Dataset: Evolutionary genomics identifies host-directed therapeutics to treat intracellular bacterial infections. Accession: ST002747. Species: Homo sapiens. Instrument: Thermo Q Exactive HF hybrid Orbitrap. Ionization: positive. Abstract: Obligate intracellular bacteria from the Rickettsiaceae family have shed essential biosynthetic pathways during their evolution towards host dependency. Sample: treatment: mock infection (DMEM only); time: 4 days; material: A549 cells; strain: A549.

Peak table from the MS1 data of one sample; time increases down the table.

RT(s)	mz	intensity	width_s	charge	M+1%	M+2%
471	693.7236	1.9e6	5	1	64	-
472	854.7009	9.6e6	6	1	52	-
472	828.6859	8.1e6	7	-	-	-
472	674.6454	6.6e6	6	1	46	12
472	880.7165	2.7e6	7	1	56	-
472	674.6078	2.0e6	6	1	45	-
472	656.6347	1.8e6	5	1	50	-
472	690.6878	1.2e6	6	1	46	-
472	761.7502	1.0e6	5	1	51	-
472	608.6259	8.0e5	5	-	-	-
472	884.7109	3.8e6	6	1	64	17
472	851.7010	2.8e6	4	-	-	-
472	922.7268	2.5e6	8	1	49	22
472	696.6271	2.4e6	5	1	46	16
472	852.6891	1.5e6	11	-	-	-
472	824.6925	1.1e6	9	1	57	-
472	775.7661	9.8e5	5	1	51	19
473	1102.8061	7.9e5	9	1	66	33
474	824.6158	1.0e6	6	1	57	-
476	804.6847	6.9e6	6	1	50	15
476	856.7160	7.8e6	7	1	55	10
476	878.7001	7.6e5	7	1	55	-
477	864.6909	3.0e6	5	1	54	16
477	842.7092	4.0e6	6	1	51	16
477	882.7319	1.7e6	7	1	52	-
477	859.7305	1.1e6	5	1	57	-
478	650.6091	2.7e6	5	1	48	11
478	633.5828	1.6e6	5	1	48	11
479	655.5646	3.0e6	5	1	42	11
480	718.6352	9.1e5	12	1	52	-
480	651.6484	9.7e5	6	-	-	-
480	836.6954	7.9e5	5	1	50	-
481	692.6197	5.2e6	6	1	48	13
481	697.5752	3.7e6	6	1	51	13
482	814.7145	8.4e5	5	-	-	-
483	670.6118	3.7e6	6	1	49	-
483	922.7270	1.9e6	6	1	65	-
483	624.6387	1.2e6	16	1	48	11
483	800.6898	1.0e6	7	1	57	-
484	749.7504	2.1e6	6	1	56	-
